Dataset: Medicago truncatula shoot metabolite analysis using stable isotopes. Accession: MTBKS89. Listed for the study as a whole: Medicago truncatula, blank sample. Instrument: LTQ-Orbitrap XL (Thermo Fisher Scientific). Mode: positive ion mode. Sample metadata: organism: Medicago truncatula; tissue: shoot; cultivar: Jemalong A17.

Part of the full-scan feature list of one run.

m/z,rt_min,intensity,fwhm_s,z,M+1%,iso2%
293.087,28.73,6.4e5,11,1,11,-
143.034,28.73,6.4e5,11,-,-,-
479.104,28.73,6.2e5,9,1,20,-
617.194,28.73,6.1e5,9,1,26,-
1273.594,28.73,5.9e5,7,1,69,26
655.246,28.73,5.6e5,9,1,35,-
275.077,28.73,5.5e5,11,1,12,-
105.018,28.73,4.8e5,11,-,-,-
407.192,28.73,4.4e5,11,1,22,-
195.102,28.73,4.1e5,11,-,-,-
290.088,28.73,3.7e5,11,1,12,-
219.050,28.73,3.0e5,11,-,-,-
281.103,28.73,2.9e5,11,-,-,-
229.035,28.73,2.9e5,11,-,-,-
311.098,28.73,2.8e5,11,-,-,-
793.336,28.73,2.5e5,9,1,36,-
484.240,28.73,2.4e5,11,-,-,-
461.094,28.73,2.4e5,7,-,-,-
1292.568,28.73,2.3e5,7,2,129,-
145.050,28.73,2.3e5,11,-,-,-
153.091,28.73,2.3e5,9,-,-,-
583.188,28.73,2.3e5,9,-,-,-
599.183,28.73,2.2e5,7,-,-,-
759.330,28.73,2.2e5,7,1,46,-
319.103,28.73,2.1e5,11,-,-,-
213.040,28.73,2.1e5,11,-,-,-
515.126,28.73,2.0e5,9,-,-,-
691.267,28.73,1.9e5,11,-,-,-
110.557,28.73,1.9e5,11,-,-,-
359.096,28.73,1.8e5,12,-,-,-
103.076,28.73,1.7e5,11,-,-,-
1295.576,28.73,1.7e5,9,1,41,-
876.358,28.73,1.6e5,9,2,95,-
831.388,28.73,1.5e5,9,1,40,-
1290.620,28.73,1.5e5,9,1,59,-
115.039,28.73,1.5e5,11,-,-,-
1097.452,28.73,1.5e5,7,1,55,-
267.072,28.73,1.4e5,11,-,-,-
894.456,28.73,1.4e5,7,-,-,-
747.330,28.73,1.3e5,9,-,-,-
161.045,28.73,1.3e5,11,-,-,-
500.235,28.73,1.3e5,11,-,-,-
375.166,28.73,1.3e5,11,-,-,-
601.345,28.73,1.3e5,9,-,-,-
648.285,28.73,1.2e5,9,2,59,-
287.038,28.73,1.2e5,11,-,-,-
307.139,28.73,1.2e5,12,-,-,-
1088.957,28.73,1.2e5,7,-,-,-
463.159,28.76,6.7e5,12,1,17,-
203.057,28.76,4.3e5,16,2,15,-
697.266,28.76,3.8e5,9,1,40,-
416.145,28.76,2.3e5,12,2,32,-
696.269,28.76,2.2e5,9,-,-,-
501.232,28.76,2.2e5,12,1,26,-
442.250,28.76,2.1e5,11,1,20,-
836.378,28.76,2.0e5,9,1,54,-
442.198,28.76,1.4e5,9,-,-,-
232.078,28.79,7.7e5,16,-,-,-
195.546,28.79,5.4e5,16,2,18,-
887.345,28.79,3.3e5,14,1,42,9
533.130,28.79,2.9e5,9,1,22,-
893.363,28.79,2.2e5,12,-,-,-
175.026,28.79,1.6e5,16,-,-,-
587.308,28.79,1.3e5,9,-,-,-
463.150,28.82,4.4e5,18,1,22,-
1089.587,28.82,2.2e5,11,1,64,26
957.508,28.82,1.3e5,11,1,57,-
765.371,28.84,3.2e5,7,1,42,-
503.338,28.84,1.8e5,10,1,29,-
541.174,28.84,1.7e5,10,1,26,-
552.266,28.95,1.2e5,8,-,-,-
1059.503,28.98,3.4e5,12,1,56,17
221.175,28.98,1.5e5,10,-,-,-
379.161,28.98,1.3e5,10,-,-,-
254.092,28.98,1.2e5,8,-,-,-
514.287,29.01,3.8e5,8,1,19,-
285.076,29.01,2.5e5,10,1,13,-
451.218,29.01,2.5e5,10,-,-,-
466.189,29.01,1.5e5,8,2,37,-
395.156,29.01,1.5e5,10,-,-,-
910.451,29.01,1.3e5,8,-,-,-
425.203,29.05,6.2e5,10,1,17,-
871.380,29.05,5.6e5,8,1,44,10
470.261,29.05,5.5e5,10,1,19,-
444.176,29.05,5.2e5,8,2,33,-
215.561,29.05,3.5e5,10,2,18,-
849.398,29.05,2.3e5,8,1,42,-
656.274,29.05,2.2e5,8,-,-,-
212.063,29.05,1.7e5,12,2,18,-
484.240,29.05,1.7e5,10,-,-,-
509.155,29.05,1.6e5,12,1,17,-
601.344,29.05,1.4e5,8,-,-,-
1221.593,29.05,1.2e5,8,1,48,-
352.133,29.05,1.2e5,10,-,-,-
718.293,29.08,1.2e5,8,1,32,-
595.370,29.11,6.7e5,11,1,31,4
1089.550,29.11,2.5e5,15,1,62,18
617.352,29.11,1.1e5,11,1,32,-
1059.539,29.15,1.9e5,11,1,61,-
616.319,29.15,1.4e5,9,1,30,-
481.229,29.15,1.2e5,9,-,-,-
958.502,29.19,1.7e5,9,-,-,-
500.271,29.19,1.5e5,20,-,-,-
838.408,29.19,1.5e5,9,1,47,-
487.343,29.19,1.5e5,9,1,28,-
578.250,29.19,1.4e5,11,2,57,-
663.375,29.19,1.3e5,9,1,40,-
929.476,29.23,4.9e5,9,1,46,18
946.503,29.23,3.3e5,9,1,49,-
484.215,29.23,1.5e5,9,2,52,-
290.197,29.27,3.7e5,22,1,20,-
660.309,29.27,2.0e5,9,1,22,-
227.128,29.27,1.6e5,25,1,15,-
606.350,29.27,1.5e5,12,1,28,-
267.121,29.27,1.2e5,22,-,-,-
611.305,29.27,1.1e5,12,-,-,-
649.396,29.31,1.6e5,12,1,32,-
927.497,29.31,1.1e5,12,1,51,-
587.307,29.34,4.4e5,9,1,29,-
379.137,29.34,3.6e5,9,-,-,-
713.297,29.34,3.0e5,11,1,47,8
235.133,29.34,2.6e5,9,-,-,-
712.300,29.34,1.5e5,11,-,-,-
609.289,29.34,1.5e5,9,1,29,-
569.297,29.34,1.4e5,9,-,-,-
253.144,29.34,1.4e5,9,-,-,-
530.318,29.38,6.5e5,9,1,24,-
177.149,29.38,2.8e5,11,-,-,-
425.203,29.38,2.2e5,11,1,16,-
463.150,29.38,2.0e5,11,1,21,14
369.140,29.38,1.9e5,11,-,-,-
232.078,29.38,1.9e5,11,2,22,-
195.546,29.38,1.8e5,11,-,-,-
519.151,29.38,1.6e5,11,-,-,-
295.103,29.38,1.4e5,9,-,-,-
535.274,29.38,1.3e5,9,-,-,-
306.243,29.38,1.2e5,9,-,-,-
519.242,29.42,6.5e5,11,1,19,-
542.318,29.42,1.4e5,11,-,-,-
602.303,29.42,1.2e5,11,-,-,-
749.376,29.45,4.1e5,9,1,43,10
587.292,29.45,4.0e5,9,1,26,-
587.323,29.45,3.6e5,9,1,43,-
593.354,29.45,3.5e5,14,1,31,-
604.319,29.45,2.5e5,9,1,27,-
969.471,29.45,2.3e5,9,1,57,-
569.312,29.45,2.1e5,12,-,-,-
514.287,29.45,2.0e5,14,1,23,-
609.274,29.45,1.8e5,9,1,30,-
731.365,29.45,1.5e5,9,-,-,-
713.355,29.45,1.5e5,12,1,54,-
1075.534,29.53,3.6e5,12,1,54,19
549.125,29.53,3.6e5,12,1,31,-
741.330,29.57,1.4e5,12,-,-,-
483.245,29.61,7.9e5,12,1,22,-
500.271,29.61,3.3e5,12,1,20,-
667.255,29.61,3.1e5,10,1,41,-
505.227,29.61,2.5e5,12,1,22,-
666.258,29.61,1.8e5,10,-,-,-
556.297,29.61,1.3e5,14,1,26,19
616.310,29.65,2.4e5,10,2,80,-
1231.613,29.65,2.0e5,10,1,68,27
497.260,29.65,1.7e5,33,-,-,-
651.247,29.65,1.7e5,14,1,37,-
957.507,29.73,4.8e5,12,1,56,12
825.428,29.73,4.4e5,12,1,47,-
589.323,29.73,4.1e5,12,1,25,-
565.193,29.73,2.8e5,10,1,37,-
842.455,29.73,2.5e5,10,1,38,-
582.219,29.73,2.3e5,10,1,27,-
595.370,29.73,1.9e5,14,1,33,-
323.259,29.73,1.4e5,12,-,-,-
611.305,29.73,1.4e5,17,1,35,-
525.179,29.77,3.8e5,19,1,28,-
102.034,29.77,3.6e5,112,-,-,-
484.240,29.77,2.9e5,9,1,21,-
571.312,29.77,2.2e5,9,1,30,-
473.171,29.77,1.5e5,9,1,21,-
489.195,29.77,1.2e5,9,-,-,-
593.354,29.85,6.0e5,14,1,33,-
481.265,29.85,2.0e5,12,-,-,-
545.130,29.85,1.7e5,10,-,-,-
498.292,29.85,1.6e5,12,-,-,-
971.487,29.89,4.9e5,10,1,56,15
483.245,29.97,3.9e5,12,1,21,-
500.271,29.97,2.2e5,12,1,21,-
505.227,29.97,1.7e5,12,1,23,-
695.286,29.97,1.3e5,12,1,30,-
713.337,30.01,2.9e5,10,1,33,-
609.249,30.01,2.0e5,10,1,32,-
708.381,30.01,1.9e5,10,1,37,-
736.413,30.01,1.8e5,10,1,38,-
481.156,30.05,1.6e5,12,-,-,-
674.324,30.09,6.2e5,12,1,29,-
554.193,30.09,5.2e5,9,-,-,-
679.280,30.09,2.0e5,12,1,34,-
1062.550,30.09,1.9e5,9,1,51,-
589.757,30.09,1.6e5,12,2,47,-
577.172,30.09,1.5e5,9,-,-,-
657.298,30.09,1.4e5,12,-,-,-
757.363,30.13,4.5e5,12,1,38,9
752.408,30.13,3.4e5,12,1,35,-
780.439,30.13,2.3e5,12,1,36,9
1087.535,30.13,1.1e5,12,1,69,-
981.505,30.17,4.0e5,11,1,53,12
519.752,30.17,3.4e5,11,2,61,-
106.614,30.17,3.2e5,9,-,-,-
680.261,30.17,2.6e5,11,-,-,-
678.267,30.17,2.0e5,11,-,-,-
106.725,30.17,1.7e5,9,-,-,-
315.087,30.17,1.6e5,11,-,-,-
499.238,30.17,1.5e5,11,2,45,-
357.155,30.17,1.3e5,15,1,19,-
681.258,30.20,5.7e5,13,1,38,8
796.434,30.20,5.1e5,11,1,43,9
801.389,30.20,3.0e5,13,1,34,10
703.240,30.20,2.3e5,11,1,34,-
726.315,30.20,2.1e5,11,1,45,-
824.465,30.20,2.0e5,11,1,48,-
123.117,30.20,1.5e5,15,-,-,-
221.076,30.20,1.5e5,11,-,-,-
706.329,30.20,1.3e5,9,1,34,-
397.148,30.20,1.2e5,20,-,-,-
398.170,30.24,6.8e5,8,2,46,-
774.413,30.24,5.9e5,8,1,29,-
361.186,30.24,4.9e5,11,1,17,-
757.387,30.24,4.1e5,8,-,-,-
209.076,30.24,4.0e5,11,2,17,-
779.369,30.24,4.0e5,8,1,39,-
343.176,30.24,3.6e5,11,1,16,-
231.050,30.24,3.5e5,11,-,-,-
425.179,30.24,3.4e5,11,1,25,-
218.081,30.24,2.5e5,11,2,18,-
627.251,30.24,2.3e5,8,-,-,-
609.240,30.24,2.2e5,8,-,-,-
151.112,30.24,2.1e5,18,-,-,-
929.476,30.24,2.0e5,11,1,46,-
392.192,30.24,1.8e5,15,1,20,-
417.144,30.24,1.6e5,13,1,18,-
127.039,30.24,1.5e5,11,-,-,-
795.333,30.24,1.2e5,8,-,-,-
1085.555,30.27,2.5e5,11,1,56,19
840.461,30.27,2.4e5,18,1,39,11
946.393,30.27,2.0e5,13,1,54,17
815.369,30.27,1.6e5,13,1,46,-
557.151,30.27,1.1e5,13,1,28,-
758.382,30.31,3.4e5,9,1,37,-
461.200,30.31,2.8e5,9,1,21,-
741.355,30.31,2.7e5,11,1,38,-
763.337,30.31,1.4e5,11,-,-,-
859.395,30.34,3.7e5,14,1,40,12
651.247,30.34,3.3e5,11,1,36,-
854.440,30.34,3.0e5,14,1,42,9
674.324,30.34,2.7e5,11,-,-,-
884.487,30.34,1.7e5,15,1,47,-
882.471,30.34,1.6e5,14,1,49,-
650.250,30.34,1.4e5,11,-,-,-
648.257,30.34,1.2e5,11,-,-,-
589.323,30.38,1.3e5,11,1,32,-
903.421,30.42,2.3e5,16,1,50,12
926.497,30.42,1.3e5,16,1,54,-
191.143,30.46,3.8e5,12,1,14,-
211.170,30.46,3.7e5,14,1,16,-
209.154,30.46,3.3e5,14,1,13,-
898.466,30.46,2.5e5,16,1,52,13
193.159,30.46,2.4e5,14,1,17,-
133.101,30.46,1.9e5,14,-,-,-
575.251,30.46,1.3e5,9,-,-,-
434.203,30.50,5.2e5,11,1,23,-
439.158,30.50,3.4e5,11,1,19,-
399.166,30.50,2.0e5,11,-,-,-
528.230,30.50,2.0e5,9,1,21,-
443.228,30.50,1.3e5,14,1,22,-
501.270,30.54,1.4e5,9,-,-,-
942.492,30.54,1.2e5,14,1,50,18
531.114,30.54,1.2e5,11,-,-,-
591.338,30.54,1.1e5,16,-,-,-
425.179,30.61,5.1e5,9,1,20,-
221.076,30.61,2.4e5,9,2,19,-
635.416,30.61,1.1e5,11,1,38,-
957.507,30.65,1.4e5,14,1,65,15
216.196,30.76,1.8e5,9,-,-,-
681.258,30.80,7.1e5,9,1,36,7
680.261,30.80,2.7e5,11,-,-,-
678.267,30.80,2.2e5,11,1,43,-
739.314,30.80,1.4e5,9,-,-,-
726.315,30.80,1.3e5,9,1,49,-
396.223,30.84,3.9e5,11,1,20,-
401.179,30.84,2.0e5,11,1,18,-
229.589,30.84,1.5e5,11,2,24,-
249.061,30.84,1.4e5,14,-,-,-
930.507,30.88,2.7e5,9,1,54,-
591.338,30.92,2.5e5,14,1,31,-
694.293,30.92,1.9e5,9,1,25,-
528.230,30.92,1.1e5,12,-,-,-
697.302,30.96,1.5e5,12,1,45,-
334.223,30.96,1.2e5,40,1,18,-
561.125,30.99,6.0e5,9,1,27,-
676.282,30.99,5.8e5,12,-,-,-
501.138,30.99,1.2e5,12,-,-,-
191.143,31.07,2.5e5,11,1,15,-
285.147,31.07,1.7e5,11,-,-,-
284.150,31.07,1.3e5,11,-,-,-
209.154,31.11,3.7e5,13,1,14,-
946.393,31.11,1.2e5,13,1,41,12
398.275,31.14,1.4e5,12,1,22,-
363.166,31.18,5.6e5,10,1,17,-
813.464,31.18,5.4e5,10,1,45,11
345.155,31.18,3.9e5,10,1,17,-
217.073,31.18,3.6e5,12,-,-,-
922.487,31.18,3.5e5,8,1,42,-
491.181,31.18,3.2e5,12,1,21,-
498.292,31.18,3.1e5,8,1,23,-
327.144,31.18,3.1e5,10,1,13,-
249.061,31.18,2.5e5,12,-,-,-
472.207,31.18,2.3e5,8,2,43,-
210.047,31.18,2.3e5,12,2,17,-
246.094,31.18,2.2e5,10,-,-,-
321.118,31.18,1.9e5,10,-,-,-
115.112,31.18,1.8e5,10,-,-,-
303.108,31.18,1.6e5,8,-,-,-
231.050,31.18,1.2e5,12,-,-,-
339.129,31.18,1.2e5,10,-,-,-
290.087,31.18,1.2e5,8,-,-,-
528.302,31.24,5.4e5,10,1,25,-
673.308,31.24,2.1e5,11,1,38,-
533.258,31.24,2.0e5,10,1,25,-
493.265,31.24,1.2e5,10,-,-,-
102.034,31.28,3.1e5,76,-,-,-
572.329,31.28,1.3e5,11,-,-,-
547.146,31.32,2.3e5,11,-,-,-
957.507,31.42,5.7e5,10,1,53,16
115.112,31.46,5.7e5,7,1,9,-
470.276,31.46,1.8e5,7,-,-,-
470.248,31.46,1.6e5,9,-,-,-
470.242,31.46,1.5e5,7,-,-,-
844.419,31.46,1.2e5,10,1,44,-
217.073,31.49,7.1e5,11,2,19,-
249.061,31.49,6.3e5,11,1,9,-
927.443,31.49,6.2e5,7,1,40,13
303.108,31.49,5.9e5,11,1,16,-
321.118,31.49,5.6e5,11,1,14,-
327.144,31.49,5.0e5,11,1,16,-
905.461,31.49,4.8e5,9,1,46,14
491.181,31.49,4.8e5,13,1,21,-
698.321,31.49,4.2e5,7,2,80,-
205.180,31.49,3.9e5,11,1,14,-
231.050,31.49,3.8e5,11,1,8,-
397.171,31.49,2.8e5,11,1,17,-
246.094,31.49,2.7e5,11,2,22,-
453.234,31.49,2.5e5,11,1,27,-
943.407,31.49,2.5e5,9,1,40,13
209.561,31.49,2.3e5,13,2,18,-
701.288,31.49,2.0e5,7,1,39,-
379.161,31.49,1.9e5,11,1,20,-
924.434,31.49,1.9e5,7,2,89,-
210.047,31.49,1.7e5,11,2,15,-
102.499,31.49,1.7e5,7,-,-,-
290.087,31.49,1.6e5,11,1,10,-
127.039,31.49,1.6e5,11,-,-,-
309.134,31.49,1.4e5,11,-,-,-
950.519,31.49,1.2e5,7,-,-,-
435.223,31.49,1.1e5,11,-,-,-
470.271,31.51,2.0e5,11,-,-,-
209.057,31.51,1.3e5,11,-,-,-
665.275,31.51,1.2e5,7,1,33,-
503.338,31.65,1.4e5,11,1,28,-
798.464,31.68,1.2e5,11,1,40,-
441.197,31.72,3.2e5,11,1,24,-
519.242,31.72,2.6e5,11,1,25,-
497.260,31.72,2.3e5,11,1,26,-
447.223,31.76,7.8e5,11,1,25,-
487.216,31.76,7.0e5,11,1,23,-
514.287,31.76,7.0e5,11,1,26,-
252.094,31.76,3.5e5,11,2,26,-
217.180,31.76,1.8e5,11,-,-,-
510.292,31.76,1.2e5,11,1,27,-
377.181,31.76,1.2e5,11,-,-,-
1085.555,31.80,1.4e5,20,1,74,-
507.278,31.83,2.5e5,12,1,25,-
167.013,31.83,2.5e5,206,-,-,-
563.140,31.83,1.8e5,9,1,25,-
502.323,31.83,1.8e5,12,1,23,8
633.416,31.92,2.0e5,12,1,41,-
525.270,31.92,1.1e5,12,-,-,-
1087.570,31.96,7.4e5,12,1,66,22
826.460,31.96,3.2e5,9,1,46,-
809.433,31.96,1.7e5,9,1,44,-
125.986,31.96,1.6e5,206,-,-,-
475.216,31.99,6.2e5,12,1,23,-
115.112,31.99,1.8e5,12,-,-,-
205.180,31.99,1.5e5,9,-,-,-
303.108,31.99,1.4e5,12,-,-,-
345.155,31.99,1.4e5,9,-,-,-
361.150,31.99,1.4e5,9,-,-,-
498.292,31.99,1.2e5,12,-,-,-
363.166,31.99,1.2e5,12,1,14,-
922.487,31.99,1.1e5,9,-,-,-
244.191,32.03,6.0e5,12,1,15,-
517.317,32.03,1.5e5,9,1,30,-
